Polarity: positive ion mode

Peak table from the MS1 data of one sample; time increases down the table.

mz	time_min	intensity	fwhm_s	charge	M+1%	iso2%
113.019	8.32	1.0e1	8	-	-	-
182.990	8.33	1.1e1	4	-	-	-
143.045	8.33	1.0e1	4	-	-	-
126.965	8.34	1.0e1	5	-	-	-
100.016	8.35	1.0e1	4	-	-	-
258.892	8.35	9.1e0	7	-	-	-
112.521	8.36	9.1e0	8	-	-	-
141.002	8.36	1.0e1	2	-	-	-
111.987	8.38	2.4e1	11	-	-	-
156.970	8.39	1.4e1	4	-	-	-
159.969	8.40	1.5e1	10	-	-	-
111.522	8.41	1.5e1	14	-	-	-
303.890	8.41	1.0e1	6	-	-	-
100.013	8.41	1.0e1	4	-	-	-
113.016	8.45	9.1e0	6	-	-	-
145.937	8.47	1.4e1	4	-	-	-
143.964	8.48	9.1e0	5	-	-	-
112.959	8.49	1.5e1	7	-	-	-
171.999	8.50	1.7e1	3	-	-	-
114.972	8.52	9.1e0	5	-	-	-
169.981	8.53	2.1e1	15	-	-	-
117.935	8.58	1.2e1	7	-	-	-
100.513	8.58	1.8e1	7	-	-	-
114.976	8.58	8.2e0	6	-	-	-
141.963	8.59	4.5e1	17	1	9	-
112.516	8.60	1.1e1	6	-	-	-
139.996	8.62	1.4e1	4	-	-	-
159.977	8.62	1.2e1	7	-	-	-
171.993	8.63	1.5e1	5	-	-	-
143.965	8.66	1.1e1	7	-	-	-
111.984	8.67	2.2e1	7	-	-	-
156.975	8.67	2.0e1	4	-	-	-
111.523	8.67	1.7e1	8	-	-	-
165.992	8.67	8.1e0	3	-	-	-
102.015	8.68	8.7e0	9	-	-	-
171.998	8.71	1.6e1	6	-	-	-
145.934	8.71	1.6e1	6	-	-	-
114.973	8.71	1.5e1	9	-	-	-
149.962	8.71	9.1e0	6	-	-	-
303.887	8.71	8.4e0	4	-	-	-
113.019	8.72	1.4e1	6	-	-	-
154.996	8.75	1.8e1	9	-	-	-
112.964	8.77	1.9e1	13	-	-	-
130.012	8.78	1.7e1	23	-	-	-
258.897	8.79	1.2e1	5	-	-	-
139.994	8.81	1.8e1	7	-	-	-
143.962	8.81	1.4e1	3	-	-	-
169.985	8.83	2.3e1	11	-	-	-
182.986	8.84	1.8e1	4	-	-	-
140.996	8.84	1.0e1	4	-	-	-
112.519	8.84	1.0e1	11	-	-	-
141.966	8.86	4.7e1	11	-	-	-
158.007	8.87	2.7e1	18	-	-	-
113.017	8.89	1.1e1	12	-	-	-
159.972	8.90	1.6e1	12	-	-	-
184.989	8.91	2.0e1	9	-	-	-
114.973	8.91	1.2e1	11	-	-	-
115.967	8.92	2.5e1	37	-	-	-
102.015	8.95	1.7e1	4	-	-	-
158.006	8.96	2.0e1	3	-	-	-
169.980	8.96	1.6e1	8	-	-	-
102.013	8.96	8.1e0	6	-	-	-
112.968	8.97	1.9e1	4	-	-	-
172.002	8.98	1.2e1	9	-	-	-
303.890	9.01	1.1e1	5	-	-	-
117.961	9.02	1.2e1	7	-	-	-
154.997	9.03	1.6e1	8	-	-	-
419.240	9.04	2.5e1	3	-	-	-
279.237	9.05	1.7e1	4	-	-	-
115.967	9.06	1.8e1	4	-	-	-
267.134	9.06	1.3e1	5	-	-	-
143.964	9.07	1.7e1	8	-	-	-
169.981	9.08	2.2e1	5	-	-	-
182.981	9.08	1.6e1	5	-	-	-
184.983	9.08	1.4e1	12	-	-	-
281.107	9.08	1.2e1	5	-	-	-
165.995	9.08	8.1e0	9	-	-	-
141.963	9.09	4.3e1	8	-	-	-
433.248	9.09	3.3e1	6	-	-	-
115.968	9.11	2.6e1	28	-	-	-
117.964	9.12	9.6e0	3	-	-	-
112.961	9.12	1.3e1	6	-	-	-
486.103	9.14	2.0e1	3	-	-	-
154.993	9.14	1.6e1	4	-	-	-
410.163	9.14	1.4e1	5	-	-	-
474.255	9.15	4.7e1	7	-	-	-
466.230	9.15	2.5e1	3	-	-	-
405.220	9.15	1.8e1	3	-	-	-
267.130	9.16	3.3e1	5	-	-	-
121.067	9.17	4.4e1	7	-	-	-
425.143	9.17	2.1e1	5	-	-	-
158.010	9.17	2.0e1	6	-	-	-
369.172	9.18	1.9e1	5	-	-	-
488.264	9.18	1.9e1	5	-	-	-
130.013	9.18	1.7e1	15	-	-	-
140.962	9.18	8.1e0	5	-	-	-
288.299	9.19	1.1e1	3	-	-	-
117.967	9.21	9.5e0	5	-	-	-
182.977	9.22	1.2e1	4	-	-	-
158.004	9.24	2.0e1	4	-	-	-
139.990	9.25	2.7e1	7	-	-	-
117.963	9.26	9.1e0	5	-	-	-
158.007	9.28	2.2e1	5	-	-	-
143.967	9.28	2.0e1	10	-	-	-
387.185	9.29	2.0e1	3	-	-	-
102.014	9.29	9.1e0	5	-	-	-
102.019	9.29	1.1e1	4	-	-	-
112.959	9.31	1.5e1	4	-	-	-
145.930	9.31	1.0e1	6	-	-	-
158.011	9.33	1.8e1	6	-	-	-
258.896	9.33	1.2e1	4	-	-	-
141.965	9.34	4.2e1	8	-	-	-
186.960	9.34	4.1e1	5	-	-	-
111.522	9.34	1.7e1	20	-	-	-
130.008	9.34	1.3e1	4	-	-	-
159.966	9.34	1.1e1	4	-	-	-
111.986	9.35	2.2e1	14	-	-	-
169.981	9.36	2.0e1	14	-	-	-
117.966	9.36	1.2e1	3	-	-	-
113.017	9.36	9.1e0	8	-	-	-
182.963	9.36	8.6e0	2	-	-	-
140.956	9.38	8.1e0	9	-	-	-
128.952	9.41	4.6e1	3	-	-	-
113.966	9.42	4.6e1	3	-	-	-
141.964	9.42	4.5e1	22	-	-	-
241.889	9.42	1.7e1	4	-	-	-
112.963	9.44	1.4e1	5	-	-	-
114.974	9.44	1.2e1	5	-	-	-
117.937	9.45	8.1e0	8	-	-	-
243.883	9.46	8.1e0	3	-	-	-
145.935	9.47	1.5e1	9	-	-	-
169.982	9.48	1.7e1	8	-	-	-
184.983	9.50	1.8e1	5	-	-	-
159.970	9.51	1.4e1	7	-	-	-
113.016	9.51	1.1e1	5	-	-	-
158.007	9.51	2.4e1	8	-	-	-
102.014	9.51	1.1e1	2	-	-	-
241.892	9.53	1.5e1	3	-	-	-
100.015	9.53	8.1e0	2	-	-	-
112.965	9.54	1.6e1	5	-	-	-
114.970	9.55	1.0e1	3	-	-	-
112.518	9.56	1.3e1	9	-	-	-
117.964	9.56	1.0e1	6	-	-	-
112.961	9.57	1.8e1	6	-	-	-
241.887	9.58	1.3e1	2	-	-	-
101.075	9.58	9.1e0	4	-	-	-
130.013	9.59	1.7e1	7	-	-	-
172.000	9.59	1.3e1	6	-	-	-
117.939	9.59	8.1e0	9	-	-	-
115.971	9.61	1.4e1	5	-	-	-
139.992	9.62	2.5e1	6	-	-	-
169.986	9.62	1.6e1	5	-	-	-
128.958	9.62	4.4e1	8	-	-	-
111.520	9.62	2.2e1	6	-	-	-
154.990	9.62	1.8e1	9	-	-	-
182.964	9.65	8.4e0	3	-	-	-
115.967	9.66	2.4e1	7	-	-	-
128.955	9.67	4.7e1	7	-	-	-
100.509	9.67	2.4e1	21	-	-	-
126.963	9.67	8.1e0	6	-	-	-
171.995	9.68	1.0e1	5	-	-	-
258.896	9.70	1.2e1	2	-	-	-
241.895	9.72	1.3e1	7	-	-	-
112.520	9.72	1.3e1	10	-	-	-
169.984	9.73	1.8e1	8	-	-	-
158.009	9.73	3.1e1	14	-	-	-
184.991	9.73	1.9e1	4	-	-	-
275.200	9.74	1.2e1	5	-	-	-
117.960	9.74	9.1e0	8	-	-	-
111.983	9.76	1.9e1	4	-	-	-
159.973	9.78	1.3e1	5	-	-	-
172.000	9.78	1.4e1	7	-	-	-
114.968	9.81	8.6e0	7	-	-	-
110.021	9.83	3.8e1	47	-	-	-
159.972	9.83	1.2e1	4	-	-	-
140.997	9.83	1.0e1	5	-	-	-
258.899	9.83	1.0e1	4	-	-	-
112.518	9.86	1.3e1	3	-	-	-
183.085	9.89	2.0e1	8	-	-	-
183.090	9.89	2.4e1	5	-	-	-
223.998	9.89	8.1e0	6	-	-	-
128.955	9.90	4.5e1	58	1	9	-
275.211	9.90	9.0e0	3	-	-	-
172.002	9.91	1.4e1	2	-	-	-
156.994	9.93	1.2e1	6	-	-	-
141.003	9.94	8.2e0	4	-	-	-
115.968	9.96	2.6e1	15	-	-	-
169.978	9.96	1.2e1	5	-	-	-
111.121	9.97	9.1e0	3	-	-	-
130.012	9.98	1.3e1	12	-	-	-
130.970	9.99	4.6e1	15	-	-	-
113.016	9.99	1.2e1	5	-	-	-
102.016	9.99	1.1e1	4	-	-	-
145.929	10.00	1.2e1	6	-	-	-
112.517	10.00	1.1e1	4	-	-	-
184.990	10.03	1.9e1	6	-	-	-
171.998	10.03	9.1e0	8	-	-	-
415.213	10.04	2.3e1	4	-	-	-
303.893	10.04	8.1e0	3	-	-	-
130.972	10.05	4.3e1	5	-	-	-
139.992	10.05	3.0e1	20	-	-	-
159.969	10.05	1.5e1	8	-	-	-
130.014	10.05	1.2e1	4	-	-	-
113.021	10.05	8.1e0	7	-	-	-
141.968	10.06	3.6e1	4	-	-	-
169.986	10.06	1.0e1	4	-	-	-
128.957	10.07	3.8e1	8	-	-	-
141.001	10.07	1.3e1	3	-	-	-
158.008	10.08	2.3e1	14	-	-	-
111.985	10.08	1.9e1	11	-	-	-
460.273	10.09	3.1e1	5	1	33	-
112.963	10.09	1.4e1	9	-	-	-
446.262	10.11	2.5e1	7	-	-	-
416.221	10.11	1.3e1	6	-	-	-
130.010	10.12	1.2e1	5	-	-	-
143.967	10.13	1.9e1	23	-	-	-
117.968	10.13	1.6e1	4	-	-	-
111.982	10.15	1.8e1	3	-	-	-
182.965	10.15	9.4e0	4	-	-	-
186.964	10.16	4.3e1	4	-	-	-
154.992	10.16	1.8e1	3	-	-	-
337.242	10.17	1.7e1	4	-	-	-
140.999	10.17	1.0e1	8	-	-	-
346.299	10.19	3.3e1	4	-	-	-
111.987	10.21	2.2e1	6	-	-	-
117.962	10.21	9.1e0	3	-	-	-
141.963	10.22	4.2e1	10	-	-	-
346.304	10.22	3.2e1	8	-	-	-
337.246	10.22	2.0e1	6	-	-	-
169.981	10.22	1.4e1	16	-	-	-
135.119	10.22	1.3e1	5	-	-	-
145.936	10.22	1.3e1	5	-	-	-
258.893	10.22	1.0e1	6	-	-	-
156.972	10.22	1.2e1	5	-	-	-
297.242	10.22	9.8e0	3	-	-	-
171.997	10.23	1.4e1	4	-	-	-
241.893	10.24	1.7e1	4	-	-	-
277.218	10.25	1.0e1	3	-	-	-
346.299	10.27	3.3e1	6	-	-	-
113.019	10.27	1.3e1	16	-	-	-
140.967	10.28	9.1e0	3	-	-	-
115.969	10.29	2.1e1	9	-	-	-
184.997	10.30	2.2e1	4	-	-	-
347.311	10.30	1.0e1	7	-	-	-
677.376	10.32	1.1e1	10	-	-	-
258.890	10.32	1.0e1	5	-	-	-
498.330	10.32	9.1e0	5	-	-	-
730.306	10.33	3.6e1	4	-	-	-
368.150	10.33	1.7e1	4	-	-	-
354.270	10.33	1.7e1	6	-	-	-
261.232	10.33	1.6e1	4	-	-	-
130.971	10.33	3.7e1	41	-	-	-
730.291	10.33	2.7e1	4	-	-	-
497.322	10.34	3.1e1	5	-	-	-
367.155	10.34	3.1e1	5	2	29	-
117.964	10.34	1.0e1	6	-	-	-
336.264	10.35	9.1e0	3	-	-	-
700.371	10.36	1.6e1	4	-	-	-
366.150	10.36	1.4e1	6	-	-	-
102.028	10.36	1.2e1	4	-	-	-
186.964	10.37	4.3e1	13	-	-	-
141.961	10.37	3.3e1	5	-	-	-
241.886	10.37	2.1e1	5	-	-	-
184.987	10.37	1.9e1	5	-	-	-
111.990	10.37	1.8e1	5	-	-	-
101.074	10.37	1.1e1	4	-	-	-
100.012	10.38	1.1e1	5	-	-	-
114.975	10.38	8.1e0	4	-	-	-
139.993	10.40	2.9e1	18	-	-	-
390.326	10.41	1.1e1	6	-	-	-
474.253	10.41	8.1e0	4	-	-	-
141.966	10.42	3.9e1	14	-	-	-
113.016	10.42	1.4e1	5	-	-	-
241.893	10.43	1.4e1	5	-	-	-
114.970	10.43	9.1e0	5	-	-	-
477.291	10.43	9.0e0	6	-	-	-
130.968	10.44	3.5e1	6	-	-	-
145.935	10.44	1.2e1	4	-	-	-
112.962	10.44	1.0e1	6	-	-	-
476.286	10.46	3.9e1	6	-	-	-
117.965	10.47	9.1e0	10	-	-	-
184.994	10.48	2.3e1	5	-	-	-
100.011	10.48	1.2e1	4	-	-	-
165.988	10.49	1.3e1	4	-	-	-
159.973	10.49	9.1e0	9	-	-	-
520.292	10.50	2.7e1	6	-	-	-
158.008	10.52	2.3e1	8	-	-	-
102.018	10.52	1.1e1	3	-	-	-
110.519	10.53	8.1e0	4	-	-	-
520.281	10.55	2.9e1	4	-	-	-
101.071	10.55	9.1e0	7	-	-	-
169.981	10.55	1.4e1	4	-	-	-
186.961	10.56	3.5e1	7	-	-	-
100.017	10.56	8.1e0	5	-	-	-
701.348	10.57	1.8e1	3	-	-	-
261.226	10.59	4.3e1	9	-	-	-
366.149	10.59	2.3e1	8	-	-	-
141.990	10.60	1.7e1	6	-	-	-
111.986	10.60	1.6e1	5	-	-	-
660.391	10.60	1.2e1	2	-	-	-
728.310	10.60	1.1e1	4	-	-	-
275.212	10.60	1.1e1	4	-	-	-
516.327	10.60	1.0e1	6	-	-	-
779.309	10.60	9.1e0	6	-	-	-
705.336	10.60	3.0e1	5	1	60	-
659.378	10.60	2.7e1	6	-	-	-
715.329	10.60	1.3e1	4	-	-	-
286.126	10.61	1.7e1	4	-	-	-
702.355	10.61	1.5e1	4	-	-	-
368.658	10.61	1.4e1	3	-	-	-
595.298	10.61	1.0e1	5	-	-	-
101.076	10.61	9.1e0	6	-	-	-
497.316	10.62	3.9e1	4	-	-	-
733.298	10.62	2.2e1	6	1	42	28
677.389	10.62	2.1e1	5	-	-	-
336.261	10.62	8.1e0	5	-	-	-
186.967	10.63	3.7e1	3	-	-	-
497.324	10.63	3.3e1	7	-	-	-
368.150	10.63	2.5e1	9	-	-	-
112.967	10.63	1.3e1	3	-	-	-
125.969	10.63	8.3e0	4	-	-	-
704.849	10.64	1.7e1	7	-	-	-
468.313	10.64	1.5e1	4	-	-	-
660.375	10.64	1.0e1	6	-	-	-
141.960	10.65	2.7e1	4	-	-	-
184.989	10.65	2.6e1	9	-	-	-
130.014	10.65	9.7e0	7	-	-	-
309.217	10.65	9.1e0	7	-	-	-
110.519	10.65	8.1e0	4	-	-	-
145.938	10.66	1.4e1	4	-	-	-
478.287	10.66	1.1e1	3	-	-	-
158.008	10.67	2.2e1	6	-	-	-
468.309	10.68	8.9e0	2	-	-	-
184.994	10.69	2.2e1	4	-	-	-
617.256	10.69	1.3e1	3	-	-	-
165.993	10.69	1.0e1	5	-	-	-
186.962	10.71	3.5e1	8	-	-	-
141.966	10.72	4.3e1	15	-	-	-
492.281	10.72	2.5e1	6	-	-	-
452.254	10.72	1.7e1	8	-	-	-
144.989	10.72	1.1e1	4	-	-	-
139.995	10.73	3.0e1	10	-	-	-
141.000	10.73	2.2e1	7	-	-	-
113.017	10.73	1.6e1	21	-	-	-
540.312	10.74	9.1e0	5	-	-	-
452.246	10.75	1.6e1	5	1	25	-
101.072	10.75	1.1e1	7	-	-	-
243.894	10.75	1.0e1	3	-	-	-
145.958	10.82	9.1e0	7	-	-	-
113.015	10.83	1.6e1	4	-	-	-
186.965	10.84	3.6e1	5	-	-	-
112.519	10.84	1.7e1	26	-	-	-
520.278	10.85	3.5e1	7	-	-	-
145.936	10.86	1.2e1	5	-	-	-
139.992	10.87	2.9e1	5	-	-	-
117.962	10.87	1.1e1	7	-	-	-
182.975	10.88	2.0e1	7	-	-	-
521.271	10.89	1.1e1	6	-	-	-
159.976	10.90	9.1e0	6	-	-	-
141.965	10.91	4.5e1	25	-	-	-
130.014	10.91	1.3e1	5	-	-	-
143.965	10.92	2.2e1	8	-	-	-
101.073	10.93	1.4e1	2	-	-	-
117.965	10.93	9.6e0	6	-	-	-
241.887	10.93	2.0e1	3	-	-	-
141.004	10.95	1.9e1	7	-	-	-
171.995	10.95	9.1e0	5	-	-	-
100.510	10.97	3.2e1	23	-	-	-
144.989	10.99	1.3e1	5	-	-	-
186.965	10.99	4.1e1	11	-	-	-
111.523	10.99	2.8e1	33	-	-	-
577.289	11.00	3.3e1	9	-	-	-
169.984	11.01	1.1e1	7	-	-	-
184.989	11.02	2.3e1	5	-	-	-
130.009	11.04	1.0e1	7	-	-	-
335.261	11.04	9.1e0	5	-	-	-
243.887	11.06	9.0e0	4	-	-	-
141.001	11.08	1.1e1	4	-	-	-
159.970	11.08	1.1e1	11	-	-	-
559.178	11.10	1.1e1	6	-	-	-
130.015	11.11	1.1e1	15	-	-	-
165.994	11.12	1.2e1	4	-	-	-
128.955	11.14	3.1e1	7	-	-	-
241.889	11.14	1.6e1	6	-	-	-
112.965	11.15	1.4e1	4	-	-	-
153.985	11.15	8.1e0	5	-	-	-
184.991	11.16	2.1e1	11	-	-	-
158.004	11.17	2.0e1	9	-	-	-
143.964	11.18	2.2e1	7	-	-	-
112.961	11.18	9.1e0	10	-	-	-
100.014	11.19	1.1e1	8	-	-	-
115.969	11.20	2.7e1	40	-	-	-
156.994	11.20	1.1e1	4	-	-	-
291.204	11.21	2.4e1	8	-	-	-
155.000	11.21	1.2e1	3	-	-	-
112.518	11.21	1.4e1	4	-	-	-
110.021	11.22	4.3e1	196	-	-	-
128.956	11.22	3.4e1	14	-	-	-
292.214	11.22	8.1e0	4	-	-	-
145.957	11.23	1.2e1	6	-	-	-
